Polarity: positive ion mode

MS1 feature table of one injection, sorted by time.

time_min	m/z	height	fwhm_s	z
17.71	714.691	3.1e1	4	-
17.71	619.610	3.0e1	5	-
17.71	242.928	2.7e1	6	-
17.71	326.879	2.4e1	4	-
17.71	215.123	2.3e1	6	-
17.71	908.840	1.8e1	3	-
17.71	939.770	1.7e1	6	-
17.71	1179.804	1.6e1	6	-
17.72	624.641	5.2e1	3	1
17.72	672.647	4.0e1	8	-
17.72	591.562	3.4e1	7	-
17.72	609.625	3.3e1	3	-
17.72	1278.726	3.1e1	4	1
17.72	1113.750	2.3e1	6	-
17.72	872.816	2.0e1	4	-
17.72	1550.668	1.9e1	5	-
17.72	1654.663	1.5e1	3	-
17.72	1006.761	5.1e1	12	-
17.72	1142.733	4.2e1	12	-
17.72	623.622	3.9e1	5	-
17.72	1210.729	3.6e1	6	-
17.72	907.850	2.8e1	4	-
17.72	922.785	2.1e1	4	-
17.72	571.490	1.9e1	11	-
17.72	990.786	1.8e1	4	-
17.72	822.971	1.7e1	5	-
17.73	593.569	4.2e1	4	-
17.73	649.661	3.8e1	5	-
17.73	633.612	3.3e1	5	-
17.73	575.521	3.1e1	3	-
17.73	446.886	2.8e1	7	-
17.73	1285.768	2.7e1	5	-
17.73	532.489	2.6e1	6	-
17.73	569.584	2.2e1	8	-
17.73	378.905	1.9e1	5	-
17.73	1657.657	1.4e1	6	-
17.74	1013.820	5.0e1	7	-
17.74	565.551	3.7e1	8	-
17.74	670.631	2.9e1	9	-
17.74	1181.746	2.6e1	4	-
17.74	294.942	2.5e1	13	-
17.74	555.566	2.5e1	8	-
17.75	642.597	3.9e1	20	-
17.75	546.494	3.5e1	7	-
17.75	977.765	2.3e1	5	-
17.75	582.851	2.1e1	3	-
17.75	1000.768	1.6e1	4	-
17.76	576.551	5.5e1	7	-
17.76	568.580	5.5e1	5	-
17.76	607.595	4.4e1	7	-
17.76	581.583	4.1e1	11	-
17.76	584.605	3.7e1	8	-
17.76	579.568	3.6e1	9	-
17.76	714.680	3.0e1	4	-
17.76	693.705	2.2e1	6	-
17.77	624.650	5.5e1	5	-
17.77	700.682	4.0e1	4	-
17.77	567.572	3.7e1	5	-
17.77	512.520	3.7e1	7	-
17.77	526.533	3.7e1	7	-
17.77	586.528	3.2e1	8	-
17.77	643.588	2.4e1	2	-
17.77	639.665	2.3e1	4	-
17.77	902.743	2.2e1	6	-
17.77	616.577	5.4e1	11	-
17.77	678.699	4.7e1	4	-
17.77	595.591	4.3e1	6	-
17.77	688.661	4.0e1	3	-
17.77	574.530	3.9e1	7	-
17.77	661.652	3.4e1	7	-
17.77	698.660	3.0e1	6	-
17.77	547.505	2.3e1	5	-
17.77	909.793	2.3e1	2	-
17.77	598.839	2.1e1	4	-
17.77	326.876	2.1e1	4	-
17.78	651.654	3.6e1	7	-
17.78	525.516	2.5e1	4	-
17.78	533.482	2.2e1	7	-
17.79	553.548	3.5e1	6	-
17.79	659.628	3.0e1	6	-
17.80	690.692	4.5e1	6	-
17.81	105.958	5.2e1	6	-
17.82	100.012	5.6e1	2	-
17.82	102.509	5.1e1	2	-
17.83	137.969	5.1e1	4	-
17.83	422.795	4.6e1	2	-
17.83	215.891	2.9e1	5	-
17.83	428.791	2.9e1	4	-
17.83	158.001	2.7e1	4	-
17.83	562.721	2.0e1	3	-
17.85	142.963	3.6e1	4	-
17.85	126.966	3.3e1	3	-
17.85	167.986	1.9e1	3	-
17.86	283.911	2.9e1	5	-
17.87	458.737	3.5e1	4	-
17.87	240.891	3.4e1	5	-
17.87	212.887	3.1e1	5	-
17.87	493.724	1.7e1	4	-
17.87	479.698	1.6e1	5	-
17.87	508.705	1.6e1	5	-
17.87	480.710	1.3e1	5	-
17.88	342.812	3.2e1	6	-
17.88	413.741	3.0e1	4	-
17.88	446.716	2.7e1	5	-
17.88	356.831	2.7e1	4	-
17.88	441.736	1.8e1	4	-
17.88	315.809	1.5e1	4	-
17.88	547.648	1.4e1	5	-
17.88	396.741	5.5e1	3	-
17.88	370.835	4.8e1	7	-
17.88	131.934	4.6e1	2	-
17.88	429.742	3.2e1	5	-
17.88	312.808	3.0e1	3	-
17.88	255.913	2.6e1	4	-
17.88	124.958	2.1e1	6	-
17.88	430.737	2.1e1	4	-
17.88	513.671	1.6e1	4	-
17.88	339.818	1.6e1	3	-
17.88	211.896	1.2e1	4	-
17.89	259.893	4.4e1	6	-
17.89	293.858	4.0e1	3	-
17.90	252.920	1.1e1	3	-
17.91	199.984	4.7e1	3	-
17.91	129.960	2.0e1	7	-
17.91	139.466	1.3e1	3	-
17.91	268.888	1.0e1	4	-
17.92	156.968	5.0e1	5	-
17.92	112.959	4.9e1	14	-
17.92	420.793	3.7e1	3	-
17.92	145.934	3.5e1	12	-
17.92	117.938	2.2e1	4	-
17.92	167.990	1.3e1	2	-
17.93	453.785	4.5e1	5	-
17.93	127.965	1.6e1	8	-
17.94	153.952	2.9e1	3	-
17.94	263.873	2.2e1	4	-
17.94	151.955	1.9e1	5	-
17.94	363.785	1.9e1	5	-
17.94	109.022	1.8e1	6	-
17.94	174.961	1.2e1	3	-
17.94	122.969	1.2e1	3	-
17.95	136.464	1.5e1	5	-
17.95	294.864	1.3e1	5	-
17.96	133.974	2.1e1	5	-
17.96	131.969	2.1e1	5	-
17.96	459.751	1.3e1	5	-
17.97	110.520	3.2e1	7	-
17.97	282.910	2.1e1	3	-
17.97	185.922	1.7e1	9	-
17.97	572.698	1.5e1	5	-
17.97	206.434	1.4e1	5	-
17.98	350.869	3.3e1	7	-
17.98	125.472	2.1e1	7	-
17.98	351.869	1.5e1	8	-
17.99	414.746	4.7e1	3	-
17.99	185.962	4.3e1	3	-
17.99	133.971	2.0e1	11	-
17.99	187.964	1.7e1	3	-
17.99	527.702	1.3e1	6	-
17.99	693.590	1.0e1	5	-
17.99	385.824	5.2e1	7	-
17.99	412.770	1.3e1	2	-
17.99	148.473	1.1e1	6	-
17.99	506.721	1.0e1	5	-
18.00	309.843	2.9e1	10	-
18.00	156.966	2.9e1	5	-
18.00	140.959	1.9e1	4	-
18.00	249.387	1.9e1	6	-
18.00	490.742	1.7e1	5	-
18.00	173.951	1.4e1	4	-
18.00	206.431	1.2e1	9	-
18.00	413.763	1.0e1	4	-
18.01	236.945	3.0e1	4	-
18.01	144.986	2.7e1	6	-
18.01	654.630	1.4e1	4	-
18.01	127.455	1.3e1	3	-
18.02	165.451	5.0e1	8	-
18.03	455.774	3.3e1	5	-
18.03	426.842	2.2e1	4	-
18.04	185.962	3.7e1	2	-
18.04	174.454	1.2e1	9	-
18.05	125.469	2.1e1	10	-
18.05	134.476	1.9e1	8	-
18.05	414.751	4.1e1	4	-
18.05	172.960	1.3e1	5	-
18.05	127.970	1.3e1	7	-
18.06	249.393	1.8e1	4	-
18.06	291.856	1.6e1	4	-
18.06	186.425	1.1e1	3	-
18.08	338.847	4.5e1	10	1
18.08	386.838	2.9e1	5	-
18.08	144.936	1.7e1	4	-
18.09	143.958	4.3e1	8	-
18.09	131.976	2.1e1	6	-
18.09	155.989	1.8e1	4	-
18.09	127.454	1.2e1	4	-
18.09	109.022	1.0e1	5	-
18.10	117.936	2.1e1	8	-
18.10	230.891	1.4e1	3	-
18.10	148.473	1.1e1	3	-
18.10	183.985	2.1e1	7	-
18.10	262.861	2.1e1	5	-
18.10	131.929	1.4e1	6	-
18.12	287.891	5.4e1	6	-
18.12	223.913	2.0e1	10	-
18.12	100.510	1.1e1	4	-
18.12	166.449	1.0e1	5	-
18.12	151.950	1.0e1	3	-
18.13	145.931	2.8e1	3	-
18.13	336.862	2.5e1	3	-
18.13	169.975	1.7e1	3	-
18.13	291.857	1.4e1	4	-
18.14	310.850	5.1e1	23	-
18.14	115.967	3.8e1	6	-
18.14	171.997	3.3e1	3	-
18.14	149.958	2.0e1	4	-
18.14	492.716	1.4e1	8	-
18.15	165.449	4.6e1	9	-
18.15	140.995	1.2e1	7	-
18.16	117.938	2.3e1	9	-
18.17	263.864	3.2e1	3	-
18.17	244.869	1.9e1	3	-
18.17	295.845	1.4e1	6	-
18.17	300.909	1.0e1	3	-
18.18	338.844	4.1e1	19	-
18.18	171.993	2.2e1	4	-
18.18	415.757	1.8e1	7	-
18.18	169.980	1.6e1	3	-
18.19	218.867	1.2e1	5	-
18.20	293.846	4.3e1	8	-
18.20	259.883	3.2e1	4	-
18.20	276.892	2.2e1	8	-
18.21	156.970	2.0e1	3	-
18.21	133.974	1.0e1	5	-
18.22	247.862	1.6e1	6	-
18.22	285.896	1.3e1	8	-
18.23	111.970	5.5e1	10	-
18.23	414.750	3.2e1	10	-
18.23	318.801	1.7e1	5	-
18.23	562.665	1.6e1	3	-
18.23	412.761	1.2e1	4	-
18.24	115.966	3.7e1	4	-
18.25	236.945	1.7e1	4	-
18.26	235.872	1.5e1	9	-
18.26	455.764	1.3e1	4	-
18.26	137.966	1.1e1	8	-
18.26	166.449	1.0e1	4	-
18.27	304.889	1.9e1	7	-
18.27	311.859	1.3e1	10	-
18.27	275.886	1.9e1	5	-
18.27	244.866	1.9e1	4	-
18.28	408.789	3.1e1	6	-
18.28	305.881	2.0e1	5	-
18.31	115.966	2.6e1	11	-
18.31	140.962	1.6e1	3	-
18.32	182.987	5.1e1	3	-
18.32	145.936	4.4e1	9	-
18.32	117.934	3.0e1	4	-
18.32	169.977	1.4e1	4	-
18.33	159.970	3.5e1	6	-
18.34	334.871	1.7e1	6	-
18.35	131.971	1.2e1	8	-
18.35	412.762	1.1e1	3	-
18.36	126.965	1.3e1	6	-
18.37	287.892	2.5e1	4	-
18.38	143.961	4.5e1	52	-
18.38	275.895	1.5e1	4	-
18.38	453.792	1.1e1	5	-
18.39	135.946	2.2e1	5	-
18.39	112.957	1.8e1	4	-
18.41	142.965	4.3e1	7	-
18.41	144.944	1.6e1	3	-
18.41	262.865	1.3e1	6	-
18.42	145.931	3.3e1	6	-
18.42	100.936	2.0e1	5	-
18.42	195.919	1.1e1	4	-
18.45	241.889	1.8e1	4	-
18.45	293.853	1.5e1	3	-
18.47	117.936	3.7e1	10	-
18.47	276.897	1.4e1	5	-
18.48	118.946	4.3e1	8	-
18.49	159.973	2.4e1	5	-
18.49	107.953	1.7e1	2	-
18.49	186.964	4.1e1	3	-
18.49	408.781	1.4e1	3	-
18.50	135.948	2.1e1	4	-
18.52	156.967	1.3e1	23	-
18.52	107.949	1.1e1	3	-
18.53	186.958	4.3e1	11	-
18.53	146.943	2.1e1	6	-
18.54	263.865	2.5e1	10	-
18.54	235.872	1.2e1	10	-
18.55	414.745	2.0e1	4	-
18.56	261.869	1.1e1	5	-
18.57	135.945	3.1e1	17	-
18.58	115.965	1.4e1	7	-
18.58	163.943	1.2e1	5	-
18.59	276.896	1.1e1	8	-
18.60	117.938	3.7e1	5	-
18.61	145.936	4.4e1	6	-
18.62	186.962	3.6e1	5	-
18.62	246.864	2.6e1	5	-
18.62	310.852	1.7e1	5	-
18.63	114.966	1.9e1	3	-
18.63	163.947	1.6e1	7	-
18.64	241.888	1.8e1	5	-
18.66	128.951	5.4e1	8	-
18.66	234.947	1.1e1	3	-
18.67	139.970	3.0e1	7	-
18.68	182.961	1.2e1	5	-
18.69	107.953	2.1e1	15	-
18.70	145.933	4.3e1	10	-
18.70	258.885	3.7e1	7	1
18.70	112.959	1.4e1	4	-
18.70	275.894	1.3e1	3	-
18.70	111.970	1.1e1	5	-
18.71	100.935	2.5e1	6	-
18.73	115.971	1.6e1	8	-
18.74	114.969	1.5e1	7	-
18.74	163.941	1.4e1	5	-
18.76	414.737	1.5e1	5	-
18.79	163.940	1.6e1	3	-
18.80	186.960	3.4e1	6	-
18.80	139.964	2.8e1	8	-
18.80	310.849	1.2e1	4	-
18.85	135.949	3.5e1	13	-
18.86	114.967	1.8e1	5	-
18.87	100.933	1.9e1	20	-
18.87	139.993	1.1e1	4	-
18.88	107.952	2.4e1	15	-
18.89	142.965	2.7e1	21	-
18.89	137.966	1.1e1	4	-
18.89	112.953	1.0e1	3	-
18.89	111.975	1.0e1	4	-
18.90	258.888	2.6e1	7	-
18.91	263.869	1.8e1	3	-
18.91	116.953	1.0e1	6	-
18.95	186.963	2.9e1	8	-
18.95	112.962	1.0e1	4	-
18.96	146.939	2.6e1	13	-
18.96	140.997	1.1e1	6	-
18.98	186.957	2.9e1	8	-
18.98	408.794	1.5e1	6	-
19.00	163.946	1.6e1	3	-
19.00	246.870	1.5e1	3	-
19.00	154.972	1.1e1	9	-
19.02	107.954	2.4e1	3	-
19.03	117.937	4.4e1	30	-
19.03	195.918	1.2e1	4	-
19.07	235.876	1.1e1	6	-
19.09	145.933	4.2e1	7	-
19.09	107.951	2.6e1	21	-
19.10	163.943	2.1e1	5	-
19.11	263.872	1.2e1	3	-
19.12	135.947	4.1e1	22	-
19.13	258.896	2.1e1	4	-
19.14	145.934	4.7e1	9	-
19.14	117.936	4.2e1	12	-
19.14	186.958	2.7e1	5	-
19.14	408.790	1.3e1	3	-
19.15	139.963	1.2e1	6	-
19.17	262.855	1.2e1	5	-
19.20	146.942	2.4e1	5	-
19.21	146.938	2.0e1	5	-
19.23	262.867	1.2e1	6	-
19.23	263.869	1.1e1	7	-
19.25	246.869	1.1e1	6	-
19.26	163.945	2.3e1	9	-
19.28	408.778	1.1e1	6	-
19.30	143.965	3.1e1	6	-
19.32	100.934	1.8e1	7	-
19.34	241.887	1.4e1	6	-
19.35	145.934	4.8e1	4	-
19.35	114.967	1.3e1	7	-
19.36	128.955	3.3e1	2	-
19.36	246.866	1.0e1	7	-
19.37	195.915	1.0e1	5	-
19.41	139.964	2.0e1	11	-
19.41	182.960	1.1e1	3	-
19.46	408.791	1.0e1	3	-
